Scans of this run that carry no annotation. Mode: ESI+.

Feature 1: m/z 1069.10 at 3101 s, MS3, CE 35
1055.160 <100> 1012.544 <73> 1004.909 <60> 940.538 <58> 996.486 <51>
1047.073 <50> 858.034 <39> 761.242 <34> 824.887 <32> 1013.625 <27>

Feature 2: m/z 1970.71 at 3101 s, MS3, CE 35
1947.146 <100> 1967.364 <87> 1898.528 <85> 1940.377 <79> 1950.952 <58>
1960.747 <53> 1934.587 <43> 1953.501 <40> 1924.272 <34> 1923.023 <29>

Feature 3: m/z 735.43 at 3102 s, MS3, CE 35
570.357 <100> 491.307 <93> 326.135 <31> 453.170 <14> 542.379 <12>
471.390 <11> 425.399 <10> 717.471 <8> 227.115 <7> 638.439 <6>

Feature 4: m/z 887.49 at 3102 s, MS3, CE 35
859.588 <100> 717.471 <69> 869.665 <53> 643.452 <47> 869.060 <42>
816.540 <30> 770.344 <25> 745.472 <23> 471.368 <23> 788.274 <21>

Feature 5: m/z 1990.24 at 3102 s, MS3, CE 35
1986.023 <100> 1988.213 <69> 1950.111 <63> 1937.602 <34> 1967.635 <34>
1933.205 <26> 1956.771 <25> 1882.903 <20> 1913.807 <18> 1979.730 <17>

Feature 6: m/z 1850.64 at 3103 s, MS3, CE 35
1810.003 <100> 1120.570 <94> 1808.375 <50> 1839.138 <41> 1832.196 <39>
1803.888 <28> 1788.515 <23> 1831.319 <22> 1836.096 <20> 1838.167 <19>

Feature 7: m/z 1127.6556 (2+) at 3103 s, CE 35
1069.358 <100> 1012.804 <77> 1460.977 <58> 1151.812 <55> 1103.521 <38>
1462.062 <30> 1969.963 <25> 1094.749 <24> 898.639 <22> 1264.928 <22>

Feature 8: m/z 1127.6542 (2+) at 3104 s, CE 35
1069.165 <100> 1460.958 <98> 1012.578 <88> 1151.766 <87> 1958.362 <66>
1103.530 <53> 1814.130 <46> 1264.885 <41> 1512.849 <36> 1094.881 <33>

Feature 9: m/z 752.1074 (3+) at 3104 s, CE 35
713.195 <100> 1012.789 <89> 1069.327 <58> 1965.651 <37> 907.665 <21>
1997.624 <20> 1989.318 <9> 1976.421 <9> 1900.016 <8> 675.465 <8>

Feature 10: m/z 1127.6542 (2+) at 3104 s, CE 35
1069.380 <100> 1151.771 <62> 1013.285 <57> 1103.576 <51> 1461.004 <49>
1012.607 <41> 1462.006 <35> 1152.841 <27> 1814.983 <26> 898.689 <26>

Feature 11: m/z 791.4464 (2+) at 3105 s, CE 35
847.595 <100> 708.938 <95> 1091.652 <89> 776.526 <68> 735.390 <67>
806.556 <26> 491.391 <22> 659.549 <15> 695.004 <11> 673.494 <7>

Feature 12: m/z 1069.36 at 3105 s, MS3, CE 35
859.244 <100> 971.339 <65> 801.828 <64> 802.664 <63> 1039.139 <63>
906.933 <57> 990.695 <49> 977.835 <46> 914.702 <45> 704.602 <44>

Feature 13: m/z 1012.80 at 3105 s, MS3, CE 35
998.766 <100> 947.957 <96> 948.647 <79> 719.500 <67> 938.922 <63>
858.134 <62> 914.709 <61> 478.534 <43> 886.499 <41> 940.175 <40>

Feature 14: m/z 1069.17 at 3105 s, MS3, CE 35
1012.666 <100> 978.772 <49> 922.075 <41> 990.404 <36> 697.634 <33>
971.156 <31> 1055.109 <28> 914.623 <27> 923.525 <26> 886.181 <24>

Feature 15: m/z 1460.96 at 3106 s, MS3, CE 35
1361.974 <100> 1343.836 <61> 1443.193 <43> 1444.156 <42> 1315.889 <32>
748.825 <15> 1185.971 <14> 1202.825 <14> 904.841 <13> 1298.898 <12>

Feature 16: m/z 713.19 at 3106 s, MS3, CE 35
675.435 <100> 637.796 <60> 666.009 <38> 461.443 <7> 574.622 <6>
475.295 <6> 666.991 <5> 626.463 <5> 279.504 <5> 512.280 <3>

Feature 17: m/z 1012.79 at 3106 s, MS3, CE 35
998.651 <100> 956.134 <79> 948.180 <74> 914.613 <67> 930.923 <64>
869.854 <37> 862.150 <37> 746.156 <33> 960.049 <30> 857.355 <27>

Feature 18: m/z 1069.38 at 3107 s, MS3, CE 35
858.971 <100> 1055.190 <54> 971.986 <47> 704.537 <47> 1005.176 <46>
1012.630 <43> 802.271 <39> 963.055 <29> 914.936 <28> 937.627 <27>

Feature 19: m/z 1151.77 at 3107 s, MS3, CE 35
1052.677 <100> 1133.687 <39> 1134.781 <27> 1006.736 <27> 1034.737 <22>
989.725 <16> 1017.574 <14> 904.120 <13> 739.682 <12> 625.345 <11>

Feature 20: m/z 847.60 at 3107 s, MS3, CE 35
819.609 <100> 776.699 <15> 748.689 <8> 775.726 <8> 760.679 <6>
677.684 <4> 830.592 <4> 621.410 <3> 803.693 <3> 383.230 <2>

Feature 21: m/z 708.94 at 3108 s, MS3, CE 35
652.529 <100> 694.989 <94> 587.026 <51> 635.521 <40> 673.470 <38>
624.012 <32> 659.513 <27> 542.646 <17> 394.220 <16> 695.599 <15>

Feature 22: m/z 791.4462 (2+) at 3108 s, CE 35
847.608 <100> 709.043 <94> 1091.691 <89> 735.438 <75> 776.568 <70>
491.415 <24> 806.503 <22> 659.464 <18> 715.468 <13> 694.992 <11>

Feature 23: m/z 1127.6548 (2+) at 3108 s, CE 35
1069.353 <100> 1012.815 <79> 1460.966 <50> 1151.777 <50> 1103.672 <36>
1462.010 <25> 1814.073 <25> 1094.757 <24> 898.655 <24> 1982.308 <22>

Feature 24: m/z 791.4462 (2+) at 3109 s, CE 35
709.186 <100> 847.581 <81> 735.389 <66> 1091.729 <59> 776.567 <56>
1092.694 <31> 491.262 <28> 848.695 <27> 806.403 <21> 736.394 <19>

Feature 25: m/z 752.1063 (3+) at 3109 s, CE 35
713.219 <100> 1012.737 <88> 1069.270 <47> 907.724 <22> 1968.342 <20>
1998.070 <19> 1995.926 <17> 675.454 <13> 1944.566 <13> 1937.490 <9>

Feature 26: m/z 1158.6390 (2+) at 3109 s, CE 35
1998.957 <100> 1991.386 <37> 1893.703 <33> 1968.467 <31> 1945.911 <29>
1920.799 <23> 1985.415 <20> 1976.525 <19> 1981.768 <18> 1009.655 <14>

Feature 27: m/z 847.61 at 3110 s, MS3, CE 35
819.668 <100> 776.638 <16> 760.591 <8> 830.623 <5> 775.685 <5>
748.537 <5> 759.571 <4> 812.452 <4> 802.600 <3> 803.710 <3>

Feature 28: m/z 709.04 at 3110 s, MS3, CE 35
673.436 <100> 694.975 <95> 635.534 <64> 659.452 <52> 623.912 <43>
652.437 <40> 586.919 <27> 625.023 <23> 465.412 <21> 660.398 <20>

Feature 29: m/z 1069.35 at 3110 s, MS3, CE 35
1012.976 <100> 857.923 <95> 987.620 <86> 923.791 <76> 859.228 <62>
925.889 <57> 1035.220 <56> 1055.287 <46> 1020.677 <46> 914.468 <45>

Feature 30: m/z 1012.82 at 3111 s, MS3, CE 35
883.911 <100> 955.955 <64> 914.528 <52> 998.819 <51> 957.622 <48>
908.130 <34> 990.305 <27> 665.619 <25> 745.397 <25> 802.696 <24>

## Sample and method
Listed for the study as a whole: food metagenome, blank sample
MS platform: LTQ-FT (Thermo Fisher Scientific)
Sample: organism: food metagenome; food: Cheese (Parmesan)
Title: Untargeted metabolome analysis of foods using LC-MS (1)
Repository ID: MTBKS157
